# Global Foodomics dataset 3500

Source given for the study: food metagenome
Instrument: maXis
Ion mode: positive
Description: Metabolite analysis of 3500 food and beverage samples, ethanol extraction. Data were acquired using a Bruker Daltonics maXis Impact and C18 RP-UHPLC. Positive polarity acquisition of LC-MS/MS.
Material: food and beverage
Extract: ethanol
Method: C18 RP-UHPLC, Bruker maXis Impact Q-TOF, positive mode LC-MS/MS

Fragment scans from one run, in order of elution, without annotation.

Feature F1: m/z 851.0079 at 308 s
792.9651 / 69; 736.4255 / 104; 735.9254 / 91; 730.9670 / 74; 711.4095 / 116; 683.4135 / 76; 679.8821 / 90; 679.3807 / 106; 631.3558 / 95; 630.8520 / 121; 616.8593 / 68; 616.3828 / 65; 615.8823 / 83; 607.3214 / 156; 551.3013 / 108; 550.2983 / 398; 510.8142 / 92; 461.2785 / 84; 442.3202 / 118; 441.3163 / 372; 438.2156 / 244; 437.2126 / 1000; 410.2192 / 139; 409.2165 / 576; 339.1449 / 109; 338.1413 / 560; 324.2349 / 159; 310.2173 / 66; 232.1782 / 70; 231.1750 / 562; 211.1487 / 328; 197.1320 / 144; 183.1526 / 251; 169.1371 / 677; 86.0982 / 151; 70.0672 / 85

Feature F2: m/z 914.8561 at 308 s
908.5064 / 166; 834.4905 / 124; 809.4354 / 190; 682.4056 / 103; 654.3778 / 328; 653.3747 / 848; 639.3680 / 114; 638.3636 / 345; 636.3621 / 166; 635.3657 / 234; 625.3795 / 103; 584.3388 / 313; 583.3364 / 996; 555.3415 / 126; 545.8101 / 122; 540.2879 / 126; 537.3123 / 135; 486.2802 / 112; 476.2354 / 256; 475.2316 / 1000; 472.3017 / 144; 455.2742 / 313; 454.2552 / 144; 453.2551 / 462; 425.2635 / 135; 395.2729 / 103; 342.1883 / 236; 340.1695 / 372; 326.1786 / 484; 296.2034 / 167; 249.1313 / 249; 227.1073 / 639; 226.1233 / 208; 199.1125 / 199; 197.1324 / 132; 150.0606 / 128

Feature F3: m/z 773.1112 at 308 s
639.3683 / 107; 638.3630 / 406; 620.3512 / 196; 584.3381 / 320; 583.3351 / 893; 555.3414 / 119; 537.3162 / 109; 486.2817 / 164; 476.2357 / 105; 475.2330 / 443; 472.3029 / 201; 467.7819 / 109; 467.2825 / 184; 455.2735 / 418; 427.2804 / 141; 409.2524 / 131; 368.2129 / 115; 342.1891 / 356; 326.1784 / 300; 308.2044 / 150; 249.1319 / 326; 245.1319 / 132; 228.1382 / 376; 227.1068 / 627; 217.1388 / 145; 200.1437 / 1000; 199.1126 / 289; 197.1335 / 123; 195.1181 / 106; 183.1178 / 113; 169.1372 / 103; 155.1210 / 112; 150.0614 / 385; 120.0836 / 156; 86.0987 / 149; 70.0670 / 109

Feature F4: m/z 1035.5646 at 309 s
943.1794 / 113; 942.8434 / 138; 942.5062 / 102; 923.4870 / 96; 922.4846 / 143; 809.3923 / 125; 673.3470 / 169; 642.3829 / 110; 641.3813 / 386; 640.3785 / 1000; 543.3259 / 151; 526.2813 / 164; 509.2819 / 112; 492.2681 / 124; 491.2711 / 361; 410.2125 / 356; 395.2387 / 207; 394.2179 / 79; 393.2045 / 160; 392.2008 / 693; 382.2169 / 123; 377.2259 / 82; 367.2432 / 125; 324.1832 / 89; 323.1786 / 442; 296.1648 / 128; 295.1804 / 105; 295.1502 / 116; 278.1549 / 115; 231.1758 / 132; 226.1229 / 98; 212.1442 / 105; 187.1122 / 134; 159.1161 / 106; 120.0817 / 184; 104.0544 / 77

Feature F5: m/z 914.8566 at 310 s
908.5066 / 185; 834.4886 / 127; 809.4346 / 161; 682.4059 / 113; 654.3771 / 292; 653.3751 / 815; 639.3661 / 124; 638.3635 / 350; 636.3588 / 154; 635.3642 / 220; 620.3562 / 118; 584.3386 / 320; 583.3365 / 989; 555.3432 / 147; 545.8124 / 126; 540.2896 / 159; 537.3121 / 148; 522.2792 / 112; 476.2352 / 240; 475.2324 / 1000; 472.3037 / 137; 455.2744 / 334; 454.2560 / 145; 453.2556 / 546; 425.2635 / 157; 342.1890 / 262; 340.1696 / 405; 326.1786 / 496; 298.1821 / 120; 296.2044 / 191; 249.1319 / 277; 227.1076 / 773; 226.1236 / 212; 199.1121 / 191; 197.1333 / 156; 150.0616 / 132

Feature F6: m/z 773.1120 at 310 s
639.3668 / 153; 638.3655 / 387; 620.3497 / 119; 584.3375 / 301; 583.3358 / 1000; 555.3420 / 152; 537.3148 / 138; 476.2354 / 121; 475.2323 / 453; 472.3017 / 160; 467.2854 / 113; 456.2800 / 104; 455.2745 / 446; 427.2789 / 138; 409.2541 / 110; 368.2114 / 109; 342.1886 / 327; 326.1793 / 310; 308.2035 / 141; 296.2027 / 108; 249.1318 / 385; 245.1349 / 153; 228.1400 / 309; 227.1073 / 603; 217.1370 / 103; 201.1456 / 118; 200.1431 / 928; 199.1118 / 263; 197.1331 / 128; 183.1158 / 132; 155.1209 / 127; 150.0620 / 281; 136.0777 / 132; 120.0840 / 176; 86.0983 / 130; 70.0675 / 107

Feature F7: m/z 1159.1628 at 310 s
1156.6324 / 49; 1060.5658 / 44; 1059.5635 / 133; 1058.5638 / 315; 1057.5623 / 590; 1033.6340 / 76; 1032.6318 / 129; 933.5588 / 34; 909.5119 / 39; 908.5042 / 83; 866.4988 / 40; 865.4981 / 107; 834.4931 / 37; 809.4377 / 56; 764.4466 / 55; 639.3687 / 40; 638.3650 / 100; 603.2948 / 105; 585.2838 / 42; 584.3380 / 129; 583.3352 / 355; 537.3145 / 42; 477.2341 / 80; 476.2359 / 204; 475.2321 / 1000; 472.3023 / 47; 455.2737 / 90; 342.1887 / 74; 327.1801 / 48; 326.1781 / 325; 308.2015 / 42; 298.1830 / 40; 249.1309 / 63; 228.1091 / 45; 227.1077 / 319; 199.1128 / 66

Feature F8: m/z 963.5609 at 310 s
929.5217 / 382; 929.0168 / 422; 928.5161 / 351; 871.9732 / 384; 798.4371 / 329; 797.4355 / 324; 731.9730 / 286; 731.4698 / 562; 730.9648 / 607; 659.3151 / 378; 640.3768 / 267; 616.3855 / 270; 615.8871 / 364; 583.3326 / 439; 475.2318 / 507; 463.1903 / 763; 441.3161 / 657; 392.2021 / 293; 334.1474 / 1000; 326.1778 / 323; 324.2351 / 257; 310.2172 / 371; 299.2145 / 507; 292.1309 / 292; 258.1140 / 669; 231.1741 / 978; 227.1070 / 474; 211.1469 / 322; 206.0861 / 261; 197.1334 / 737; 183.1538 / 497; 169.1378 / 605; 136.0781 / 747; 120.0830 / 470; 101.0732 / 265; 86.0990 / 566

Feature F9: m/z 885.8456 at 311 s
873.5449 / 171; 809.4298 / 204; 799.9858 / 144; 750.4492 / 173; 749.9509 / 146; 638.3652 / 268; 620.3553 / 147; 602.8557 / 249; 602.3497 / 245; 585.3417 / 135; 584.3400 / 373; 583.3369 / 939; 567.3406 / 306; 566.3426 / 951; 555.3387 / 168; 542.8258 / 146; 538.3445 / 170; 476.2338 / 147; 475.2329 / 1000; 472.3029 / 184; 455.2749 / 359; 453.2548 / 323; 395.2732 / 141; 342.1909 / 388; 340.1677 / 134; 326.1762 / 501; 298.1853 / 158; 296.2035 / 288; 249.1311 / 268; 227.1072 / 734; 199.1119 / 231; 197.1330 / 218; 169.1338 / 151; 150.0623 / 132; 120.0833 / 226; 70.0677 / 150

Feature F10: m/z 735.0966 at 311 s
733.4411 / 160; 682.4108 / 96; 638.3672 / 191; 584.3376 / 296; 583.3370 / 1000; 573.3589 / 101; 555.3397 / 130; 537.3119 / 135; 523.8235 / 125; 486.2802 / 154; 475.2323 / 234; 474.2929 / 124; 472.2999 / 203; 455.2737 / 412; 427.2789 / 105; 424.7551 / 185; 409.2578 / 97; 358.2139 / 146; 342.1901 / 406; 326.1796 / 243; 308.2017 / 130; 296.2013 / 118; 249.1314 / 199; 245.1335 / 277; 227.1072 / 529; 217.1376 / 186; 211.1487 / 294; 199.1126 / 260; 195.1171 / 110; 183.1515 / 225; 169.1352 / 122; 150.0609 / 439; 120.0842 / 248; 86.0975 / 138; 72.0820 / 131; 70.0674 / 130

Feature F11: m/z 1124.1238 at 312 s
1094.6968 / 194; 1058.5612 / 193; 1057.5626 / 344; 1008.9006 / 271; 1008.5654 / 219; 868.5071 / 172; 831.1450 / 157; 830.8141 / 162; 744.0938 / 193; 743.7601 / 171; 731.4682 / 317; 730.9687 / 329; 640.3769 / 167; 638.3642 / 370; 584.3370 / 242; 583.3365 / 794; 476.2344 / 236; 475.2318 / 1000; 455.2737 / 267; 441.3166 / 340; 421.1801 / 194; 342.1891 / 170; 326.1787 / 422; 310.2186 / 282; 296.2036 / 217; 292.1357 / 185; 258.1128 / 195; 249.1320 / 179; 231.1757 / 245; 227.1071 / 431; 213.1633 / 216; 197.1328 / 425; 185.1692 / 171; 169.1373 / 352; 136.0785 / 212; 120.0829 / 226

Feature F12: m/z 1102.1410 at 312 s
1059.5640 / 85; 1058.5642 / 236; 1057.5596 / 395; 1047.6469 / 59; 1046.6437 / 102; 908.5109 / 67; 810.4376 / 37; 809.4371 / 72; 752.4510 / 52; 751.4518 / 115; 638.3665 / 48; 603.2943 / 87; 585.3441 / 36; 585.2831 / 39; 584.3382 / 122; 583.3333 / 392; 555.3430 / 36; 477.2325 / 88; 476.2349 / 249; 475.2318 / 1000; 472.2997 / 76; 457.2214 / 37; 455.2769 / 105; 454.2394 / 40; 427.2810 / 40; 342.1857 / 92; 327.1804 / 83; 326.1783 / 395; 298.1826 / 68; 249.1303 / 76; 244.1344 / 49; 242.1548 / 38; 228.1103 / 40; 227.1077 / 373; 211.1479 / 37; 199.1120 / 58

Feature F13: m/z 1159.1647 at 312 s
1156.6230 / 51; 1060.5679 / 38; 1059.5670 / 116; 1058.5659 / 339; 1057.5613 / 682; 1033.6326 / 83; 1032.6301 / 163; 933.5573 / 51; 909.5145 / 41; 908.5053 / 77; 866.4974 / 54; 865.4948 / 114; 810.4345 / 41; 809.4378 / 63; 764.4501 / 46; 682.4075 / 44; 638.3622 / 112; 603.2917 / 144; 585.2816 / 51; 584.3395 / 141; 583.3371 / 389; 555.3425 / 44; 477.2315 / 97; 476.2357 / 244; 475.2318 / 1000; 472.3015 / 55; 455.2759 / 114; 342.1882 / 115; 327.1798 / 55; 326.1781 / 307; 308.1997 / 51; 298.1820 / 55; 249.1335 / 102; 228.1148 / 44; 227.1077 / 315; 199.1121 / 66

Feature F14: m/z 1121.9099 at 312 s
1095.6946 / 353; 1094.6963 / 511; 1057.5642 / 369; 1009.2357 / 382; 1008.8980 / 479; 1008.5701 / 642; 1008.2305 / 369; 868.5090 / 438; 830.8148 / 393; 793.1157 / 359; 792.7819 / 360; 744.0924 / 475; 743.7611 / 416; 731.9692 / 378; 731.4698 / 794; 730.9699 / 907; 638.3645 / 382; 615.8843 / 371; 583.3372 / 960; 475.2318 / 1000; 441.3162 / 957; 421.1807 / 467; 326.1789 / 600; 310.2179 / 721; 292.1351 / 470; 258.1145 / 418; 231.1745 / 596; 227.1080 / 517; 213.1635 / 632; 211.1484 / 377; 197.1326 / 855; 185.1680 / 453; 169.1366 / 735; 136.0785 / 683; 120.0834 / 743; 86.0982 / 354

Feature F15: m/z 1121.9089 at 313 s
1115.6453 / 328; 1094.6991 / 474; 1009.2367 / 335; 1008.9009 / 579; 1008.5696 / 510; 868.5090 / 378; 830.8135 / 383; 830.4797 / 318; 793.1154 / 342; 744.0949 / 441; 743.7612 / 405; 731.9691 / 332; 731.4696 / 691; 730.9656 / 812; 640.3793 / 541; 615.8848 / 360; 583.3356 / 559; 475.2338 / 669; 441.3154 / 598; 421.1793 / 617; 392.2005 / 326; 354.2216 / 346; 326.1788 / 508; 310.2195 / 834; 292.1350 / 479; 258.1130 / 348; 231.1759 / 766; 227.1084 / 474; 213.1637 / 671; 211.1488 / 509; 197.1329 / 1000; 185.1681 / 577; 169.1369 / 927; 136.0790 / 660; 120.0825 / 793; 86.0985 / 440

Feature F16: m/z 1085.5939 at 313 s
1074.5847 / 181; 1074.2548 / 172; 943.1738 / 175; 942.8458 / 218; 922.4885 / 215; 872.7980 / 153; 841.5013 / 247; 840.4987 / 542; 709.4056 / 153; 673.3471 / 312; 640.3764 / 269; 622.3686 / 228; 526.2834 / 314; 509.2817 / 298; 492.2703 / 161; 491.2707 / 724; 481.2857 / 156; 463.2725 / 170; 411.2180 / 149; 410.2109 / 677; 395.2373 / 237; 393.2036 / 235; 392.2000 / 1000; 382.2143 / 163; 332.2239 / 245; 323.1786 / 689; 300.1965 / 224; 296.1685 / 210; 295.1820 / 156; 295.1481 / 226; 226.1218 / 198; 219.1378 / 432; 212.1442 / 177; 201.1271 / 311; 173.1314 / 150; 120.0833 / 414

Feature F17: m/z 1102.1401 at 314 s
1059.5779 / 83; 1058.5671 / 175; 1057.5618 / 320; 1047.6473 / 49; 1046.6497 / 80; 909.5042 / 49; 908.5089 / 53; 810.4373 / 46; 809.4297 / 51; 752.4541 / 49; 751.4548 / 88; 638.3617 / 57; 603.2921 / 103; 585.2881 / 49; 584.3323 / 127; 583.3365 / 345; 555.3410 / 38; 477.2341 / 63; 476.2355 / 227; 475.2310 / 1000; 472.3065 / 50; 456.2755 / 45; 455.2742 / 117; 454.2389 / 42; 427.2794 / 45; 410.2112 / 37; 342.1885 / 119; 327.1832 / 65; 326.1796 / 335; 249.1293 / 66; 244.1346 / 39; 227.1074 / 313; 226.1193 / 42; 201.1249 / 50; 199.1139 / 44; 120.0817 / 40

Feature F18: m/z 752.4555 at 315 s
712.4100 / 66; 711.4082 / 151; 683.4133 / 59; 666.3793 / 59; 665.3802 / 106; 654.3866 / 69; 537.3198 / 94; 534.2673 / 99; 509.3210 / 91; 441.3176 / 88; 421.1816 / 191; 405.2221 / 156; 375.2552 / 122; 374.2519 / 458; 324.2358 / 56; 292.1354 / 209; 277.1602 / 96; 262.1681 / 153; 261.1656 / 1000; 258.1138 / 162; 249.1654 / 112; 234.1716 / 87; 233.1700 / 682; 232.1786 / 82; 231.1754 / 605; 211.1487 / 137; 197.1324 / 74; 183.1533 / 139; 181.1012 / 82; 169.1373 / 124; 136.0782 / 224; 120.0832 / 292; 118.0885 / 77; 86.0984 / 404; 70.0668 / 84

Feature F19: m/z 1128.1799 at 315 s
1128.1797 / 1000; 1103.6361 / 84; 1095.6991 / 48; 1094.6970 / 68; 1070.1399 / 50; 1069.6385 / 85; 1069.1383 / 73; 1013.5974 / 62; 1013.0958 / 97; 1012.5932 / 91; 990.5512 / 61; 941.5587 / 44; 898.5712 / 55; 795.4308 / 176; 794.4257 / 403; 766.4295 / 64; 681.3385 / 59; 666.3809 / 61; 665.3802 / 146; 537.3184 / 123; 534.2679 / 71; 509.3223 / 78; 442.3196 / 58; 441.3174 / 250; 421.1813 / 120; 405.2215 / 107; 375.2560 / 83; 374.2526 / 370; 324.2358 / 48; 292.1354 / 101; 262.1691 / 66; 261.1655 / 399; 258.1142 / 72; 233.1700 / 138; 231.1753 / 48; 211.1488 / 69

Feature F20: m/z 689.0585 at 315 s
668.8467 / 42; 643.4476 / 73; 642.4446 / 212; 625.4155 / 43; 618.3594 / 98; 618.0245 / 159; 617.6902 / 270; 617.3583 / 205; 605.3178 / 57; 604.8168 / 72; 540.2922 / 67; 526.2950 / 47; 514.3817 / 149; 484.2503 / 47; 483.7498 / 53; 470.2487 / 165; 469.7505 / 142; 453.2218 / 45; 402.2969 / 44; 402.2156 / 89; 401.2957 / 189; 371.1994 / 56; 359.7065 / 92; 317.1609 / 50; 303.1597 / 41; 288.2086 / 148; 271.1831 / 73; 258.1160 / 55; 215.1076 / 142; 188.1156 / 132; 187.1117 / 1000; 169.0998 / 43; 142.0893 / 155; 136.0786 / 383; 127.0899 / 46; 86.0974 / 66

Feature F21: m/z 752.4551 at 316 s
712.4055 / 70; 711.4075 / 156; 683.4113 / 72; 666.3772 / 58; 665.3804 / 82; 537.3185 / 101; 534.2681 / 105; 510.8142 / 58; 509.3228 / 84; 441.3174 / 66; 421.1800 / 178; 405.2221 / 184; 375.2542 / 107; 374.2525 / 442; 292.1360 / 266; 277.1617 / 97; 262.1677 / 175; 261.1649 / 1000; 258.1144 / 133; 249.1655 / 155; 234.1736 / 127; 233.1697 / 704; 232.1784 / 76; 231.1747 / 599; 227.1797 / 59; 211.1489 / 140; 197.1323 / 67; 183.1531 / 196; 181.1010 / 79; 169.1375 / 135; 136.0784 / 240; 120.0830 / 352; 118.0872 / 75; 101.0730 / 58; 86.0985 / 417; 70.0671 / 102

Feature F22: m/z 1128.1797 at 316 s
1128.1792 / 1000; 1103.6359 / 105; 1094.6986 / 107; 1069.6396 / 108; 1069.1418 / 90; 1013.0945 / 115; 1012.5896 / 100; 990.5522 / 88; 941.0588 / 69; 898.5712 / 81; 796.4324 / 72; 795.4299 / 250; 794.4254 / 544; 766.4298 / 87; 681.3375 / 118; 666.3781 / 107; 665.3816 / 224; 537.3171 / 191; 534.2679 / 105; 509.3242 / 117; 442.3190 / 92; 441.3171 / 361; 421.1810 / 184; 405.2223 / 170; 375.2554 / 128; 374.2521 / 614; 324.2357 / 85; 292.1360 / 159; 262.1686 / 87; 261.1651 / 655; 258.1144 / 121; 233.1697 / 221; 231.1751 / 98; 211.1481 / 112; 136.0785 / 79; 120.0829 / 83

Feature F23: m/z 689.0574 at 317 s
643.4594 / 56; 642.4406 / 266; 625.4169 / 47; 618.3583 / 47; 618.0239 / 123; 617.6924 / 204; 617.3633 / 79; 605.3134 / 42; 526.2950 / 44; 515.3855 / 48; 514.3854 / 161; 484.2450 / 62; 483.7478 / 68; 470.7583 / 42; 470.2513 / 111; 469.7479 / 122; 453.2216 / 55; 402.2994 / 56; 402.2152 / 75; 401.2961 / 165; 374.2081 / 56; 371.2026 / 40; 359.7043 / 53; 353.1889 / 42; 288.2084 / 97; 277.1551 / 39; 271.1877 / 85; 243.1393 / 50; 215.1068 / 136; 188.1153 / 101; 187.1116 / 1000; 142.0875 / 110; 136.0780 / 234; 127.0901 / 51; 101.0735 / 43; 86.0993 / 99

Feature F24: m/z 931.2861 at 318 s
921.5244 / 404; 921.0142 / 254; 864.4714 / 292; 836.4579 / 325; 835.9572 / 383; 779.9145 / 394; 779.4110 / 533; 734.8920 / 289; 734.3872 / 281; 731.4747 / 236; 730.9690 / 236; 723.3739 / 431; 722.8672 / 448; 650.3387 / 405; 649.8357 / 630; 649.3382 / 834; 616.3832 / 246; 614.3162 / 280; 613.8132 / 416; 441.3153 / 536; 421.1838 / 368; 292.1352 / 433; 268.1707 / 251; 261.1289 / 485; 258.1140 / 335; 233.1341 / 632; 231.1753 / 1000; 211.1484 / 395; 197.1335 / 475; 183.1537 / 417; 171.1156 / 374; 169.1368 / 541; 143.1208 / 803; 136.0788 / 679; 120.0830 / 544; 86.0990 / 407

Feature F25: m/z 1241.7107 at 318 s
1241.7113 / 767; 1152.7177 / 492; 1151.7162 / 878; 1132.1002 / 517; 1131.5999 / 834; 1131.1023 / 795; 1094.6981 / 443; 1067.0785 / 300; 1046.5493 / 325; 1003.5466 / 300; 1003.0438 / 294; 1002.5414 / 317; 921.5125 / 708; 921.0119 / 743; 865.4677 / 452; 864.9712 / 689; 864.4681 / 1000; 808.4237 / 571; 807.9221 / 688; 779.9076 / 327; 779.4123 / 455; 734.8903 / 470; 734.3875 / 600; 731.4686 / 693; 730.9659 / 841; 723.3728 / 292; 722.8735 / 491; 649.8366 / 589; 649.3380 / 626; 583.3369 / 319; 441.3177 / 916; 421.1804 / 350; 261.1286 / 381; 231.1752 / 302; 211.1486 / 298; 171.1169 / 334

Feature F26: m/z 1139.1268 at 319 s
841.4971 / 201; 840.5007 / 454; 673.3464 / 184; 641.3831 / 349; 640.3815 / 1000; 622.3688 / 245; 526.2787 / 200; 509.2850 / 358; 492.2716 / 205; 491.2716 / 745; 481.2868 / 268; 453.2502 / 150; 412.2256 / 207; 410.2113 / 560; 395.2329 / 227; 393.2033 / 266; 392.2009 / 980; 382.2140 / 185; 367.2446 / 149; 324.1805 / 216; 323.1791 / 838; 296.1697 / 203; 295.1439 / 166; 278.1554 / 159; 244.1348 / 166; 231.1752 / 182; 226.1224 / 233; 219.1379 / 301; 216.1019 / 186; 215.1416 / 203; 212.1460 / 169; 201.1277 / 368; 187.1471 / 263; 173.1322 / 274; 169.1368 / 223; 120.0835 / 367

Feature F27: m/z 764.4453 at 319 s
764.4432 / 82; 682.4059 / 44; 681.8922 / 47; 680.8969 / 81; 680.3932 / 316; 679.8922 / 682; 679.3903 / 1000; 671.8786 / 54; 671.3803 / 105; 670.8773 / 130; 670.3794 / 46; 663.4199 / 56; 662.4155 / 109; 624.3476 / 109; 621.8572 / 68; 597.3543 / 62; 596.8412 / 81; 567.3253 / 48; 455.2422 / 45; 454.2412 / 144; 435.2824 / 121; 426.2434 / 55; 357.1853 / 119; 356.1734 / 76; 355.1686 / 471; 327.1711 / 50; 322.1940 / 136; 258.1146 / 96; 227.1224 / 48; 226.1237 / 497; 198.1283 / 207; 187.1501 / 55; 143.1202 / 192; 115.0889 / 144; 86.0987 / 56; 70.0671 / 104

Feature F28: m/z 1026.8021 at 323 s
943.5074 / 126; 943.1763 / 174; 942.8430 / 309; 942.5099 / 156; 922.4885 / 223; 809.3909 / 124; 731.4659 / 217; 730.9677 / 240; 673.3564 / 169; 672.3277 / 126; 615.8827 / 133; 526.2786 / 204; 509.2865 / 134; 441.3164 / 207; 421.1832 / 161; 395.2381 / 311; 377.2295 / 152; 367.2412 / 198; 354.2195 / 134; 323.1751 / 162; 296.1675 / 291; 292.1368 / 156; 278.1570 / 365; 258.1117 / 130; 231.1748 / 483; 226.1215 / 203; 217.0860 / 196; 211.1485 / 234; 197.1318 / 222; 183.1529 / 177; 169.1370 / 272; 136.0787 / 375; 120.0834 / 1000; 104.0551 / 135; 86.0988 / 214; 70.0673 / 128

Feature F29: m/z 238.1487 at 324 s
238.1481 / 157; 196.1364 / 18; 180.1326 / 18; 179.1300 / 55; 178.1261 / 1000; 166.0911 / 11; 162.0947 / 14; 150.1304 / 45; 150.0912 / 14; 149.0825 / 15; 148.0780 / 165; 137.1012 / 68; 136.1158 / 248; 135.1018 / 18; 121.0913 / 25; 119.0869 / 56; 119.0624 / 11; 110.1035 / 12; 109.0669 / 73; 108.0836 / 34; 107.0743 / 13; 95.0868 / 11; 91.0553 / 16

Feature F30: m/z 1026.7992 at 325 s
943.5153 / 194; 943.1920 / 247; 942.8440 / 265; 942.5100 / 185; 922.4889 / 242; 872.4642 / 164; 809.4005 / 161; 731.4681 / 275; 730.9702 / 198; 673.3470 / 140; 672.3409 / 159; 615.8864 / 155; 615.3463 / 143; 526.2781 / 265; 441.3174 / 239; 421.1835 / 192; 395.2383 / 388; 377.2279 / 143; 367.2390 / 166; 354.2206 / 214; 296.1662 / 230; 292.1371 / 219; 278.1549 / 431; 258.1127 / 185; 231.1746 / 278; 226.1222 / 251; 217.0861 / 228; 211.1484 / 241; 197.1328 / 234; 183.1532 / 205; 181.1010 / 176; 169.1375 / 364; 136.0778 / 424; 120.0836 / 1000; 104.0552 / 169; 86.0988 / 227

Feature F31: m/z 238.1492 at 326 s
238.1517 / 105; 179.1310 / 94; 178.1268 / 1000; 162.0948 / 27; 150.1333 / 38; 149.0836 / 35; 148.0778 / 193; 137.1177 / 48; 137.0971 / 41; 136.1144 / 250; 136.0764 / 17; 121.0918 / 29; 119.0877 / 103; 109.0672 / 86; 108.0875 / 20; 107.0768 / 25; 91.0562 / 33

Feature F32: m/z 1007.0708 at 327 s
969.0456 / 158; 968.5411 / 271; 968.0416 / 227; 934.5635 / 117; 933.5634 / 174; 908.5047 / 203; 834.4950 / 125; 809.4370 / 234; 707.3917 / 148; 639.3671 / 113; 638.3636 / 354; 609.3538 / 154; 584.3390 / 269; 583.3354 / 838; 555.3423 / 117; 537.3160 / 114; 476.2354 / 243; 475.2325 / 1000; 463.2653 / 211; 455.2717 / 268; 453.2540 / 275; 409.2518 / 116; 365.2246 / 120; 342.1887 / 166; 340.1683 / 381; 326.1786 / 458; 300.1983 / 492; 298.1822 / 116; 296.2015 / 141; 249.1322 / 306; 227.1069 / 473; 226.1220 / 165; 201.1276 / 232; 199.1134 / 161; 173.1324 / 119; 150.0603 / 154

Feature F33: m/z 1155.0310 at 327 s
1152.7212 / 361; 1151.7188 / 622; 1118.9282 / 289; 1118.6022 / 385; 1118.2668 / 503; 1117.9366 / 486; 1074.5848 / 487; 1074.2570 / 273; 1041.2344 / 278; 943.5116 / 335; 943.1804 / 754; 942.8400 / 703; 942.5071 / 457; 922.4877 / 281; 872.7892 / 378; 809.4016 / 290; 731.4667 / 403; 730.9680 / 412; 673.3539 / 322; 526.2811 / 347; 441.3141 / 518; 421.1834 / 371; 395.2364 / 499; 367.2426 / 291; 323.1771 / 338; 296.1655 / 398; 292.1361 / 354; 278.1572 / 297; 258.1133 / 293; 231.1738 / 649; 197.1326 / 384; 169.1369 / 444; 136.0785 / 587; 120.0829 / 1000; 101.0731 / 308; 86.0976 / 295

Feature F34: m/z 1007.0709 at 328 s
969.0412 / 137; 968.5431 / 191; 968.0419 / 213; 933.5578 / 197; 908.5046 / 222; 864.4794 / 137; 809.4398 / 203; 707.3921 / 169; 639.3648 / 160; 638.3643 / 366; 620.3564 / 142; 609.3511 / 139; 584.3394 / 368; 583.3365 / 1000; 537.3148 / 167; 476.2343 / 240; 475.2320 / 978; 472.3027 / 139; 463.2663 / 248; 455.2740 / 341; 453.2565 / 378; 425.2627 / 157; 365.2260 / 184; 342.1880 / 235; 340.1682 / 541; 326.1779 / 546; 300.1977 / 550; 298.1838 / 131; 296.2021 / 223; 249.1319 / 297; 227.1074 / 745; 226.1225 / 197; 201.1284 / 358; 199.1114 / 195; 197.1318 / 146; 150.0618 / 156

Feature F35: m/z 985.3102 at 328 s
933.5588 / 330; 924.5257 / 203; 908.4967 / 160; 834.4867 / 154; 809.4387 / 203; 682.4086 / 144; 638.3636 / 380; 620.3537 / 279; 609.3487 / 178; 584.3436 / 357; 583.3350 / 912; 486.2840 / 174; 476.2354 / 244; 475.2337 / 1000; 455.2755 / 309; 453.2588 / 483; 427.2827 / 165; 409.2489 / 168; 376.2324 / 206; 342.1884 / 279; 340.1683 / 553; 337.2306 / 152; 326.1786 / 500; 296.2047 / 281; 249.1320 / 245; 245.1321 / 201; 227.1091 / 690; 226.1220 / 337; 217.1374 / 214; 213.1642 / 176; 199.1089 / 184; 197.1334 / 195; 185.1692 / 162; 150.0594 / 144; 136.0780 / 201; 120.0820 / 222

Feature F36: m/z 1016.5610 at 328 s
968.5473 / 240; 908.5082 / 147; 861.4687 / 150; 860.8008 / 207; 809.4388 / 147; 707.3854 / 166; 638.3682 / 252; 584.3328 / 200; 583.3313 / 509; 476.2363 / 219; 475.2321 / 956; 463.2632 / 334; 455.2730 / 226; 454.2573 / 150; 453.2574 / 461; 425.2610 / 212; 365.2232 / 202; 342.1884 / 229; 340.1707 / 543; 337.2299 / 254; 327.1822 / 157; 326.1788 / 445; 301.2010 / 200; 300.1981 / 1000; 299.1408 / 157; 298.1813 / 147; 296.2023 / 146; 249.1325 / 272; 227.1056 / 638; 226.1230 / 364; 201.1278 / 945; 199.1118 / 272; 197.1321 / 157; 173.1321 / 294; 150.0594 / 169; 120.0831 / 197

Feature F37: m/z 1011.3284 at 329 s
968.5444 / 202; 933.5612 / 224; 908.4980 / 158; 834.4838 / 155; 809.4304 / 203; 707.3945 / 249; 639.3633 / 168; 638.3649 / 428; 584.3389 / 347; 583.3341 / 875; 555.3375 / 154; 476.2317 / 277; 475.2318 / 1000; 472.2991 / 156; 463.2660 / 312; 456.2773 / 145; 455.2750 / 315; 453.2527 / 385; 427.2803 / 133; 365.2254 / 218; 342.1891 / 309; 340.1693 / 562; 327.1821 / 147; 326.1781 / 623; 301.1998 / 177; 300.1986 / 834; 298.1841 / 149; 296.2038 / 198; 249.1307 / 279; 227.1066 / 791; 226.1232 / 326; 201.1263 / 461; 199.1130 / 250; 197.1323 / 246; 150.0607 / 172; 120.0838 / 177

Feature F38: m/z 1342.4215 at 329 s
1071.6086 / 88; 1059.5610 / 72; 1058.5636 / 201; 1057.5591 / 388; 1033.6376 / 117; 1032.6299 / 190; 968.5391 / 79; 968.0423 / 91; 933.5639 / 57; 908.5069 / 72; 864.4788 / 55; 707.3920 / 110; 682.4064 / 57; 639.3672 / 77; 638.3620 / 232; 603.2944 / 75; 584.3389 / 206; 583.3350 / 590; 537.3144 / 73; 477.2297 / 75; 476.2345 / 227; 475.2319 / 1000; 472.3013 / 60; 463.2641 / 70; 455.2747 / 152; 453.2541 / 65; 409.2508 / 82; 342.1877 / 90; 340.1687 / 117; 327.1808 / 56; 326.1776 / 240; 308.2011 / 77; 300.1958 / 106; 296.2036 / 61; 249.1318 / 83; 227.1065 / 252

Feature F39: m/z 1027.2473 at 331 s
943.1774 / 230; 942.8413 / 194; 942.5087 / 141; 922.4813 / 206; 908.0156 / 165; 873.1325 / 156; 871.4921 / 176; 809.3964 / 160; 733.4382 / 142; 731.4753 / 161; 730.9649 / 218; 673.3481 / 173; 616.3850 / 194; 566.8148 / 152; 526.2834 / 267; 441.3139 / 280; 405.2204 / 185; 395.2358 / 338; 377.2229 / 153; 367.2401 / 203; 354.2188 / 154; 324.2362 / 157; 323.1758 / 241; 296.1671 / 292; 292.1360 / 180; 278.1534 / 371; 231.1746 / 288; 226.1224 / 212; 217.0849 / 159; 211.1468 / 199; 197.1330 / 246; 183.1520 / 203; 169.1373 / 307; 136.0774 / 439; 120.0828 / 1000; 70.0665 / 171

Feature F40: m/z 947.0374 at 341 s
922.4801 / 50; 733.4371 / 42; 731.4688 / 50; 676.3980 / 46; 561.2849 / 56; 560.2785 / 188; 526.2725 / 49; 491.2497 / 62; 490.2474 / 75; 489.2419 / 242; 487.7962 / 44; 441.3139 / 47; 392.1951 / 63; 323.1809 / 46; 316.1731 / 84; 296.1639 / 49; 292.1313 / 53; 278.1601 / 61; 246.1198 / 92; 245.1172 / 1000; 243.1402 / 46; 231.1743 / 92; 217.1399 / 61; 215.1435 / 141; 211.1493 / 41; 197.1297 / 45; 188.1513 / 50; 187.1480 / 366; 183.1494 / 49; 169.1374 / 94; 169.1001 / 43; 136.0798 / 105; 120.0827 / 267; 101.0727 / 40; 86.0967 / 83; 70.0673 / 79
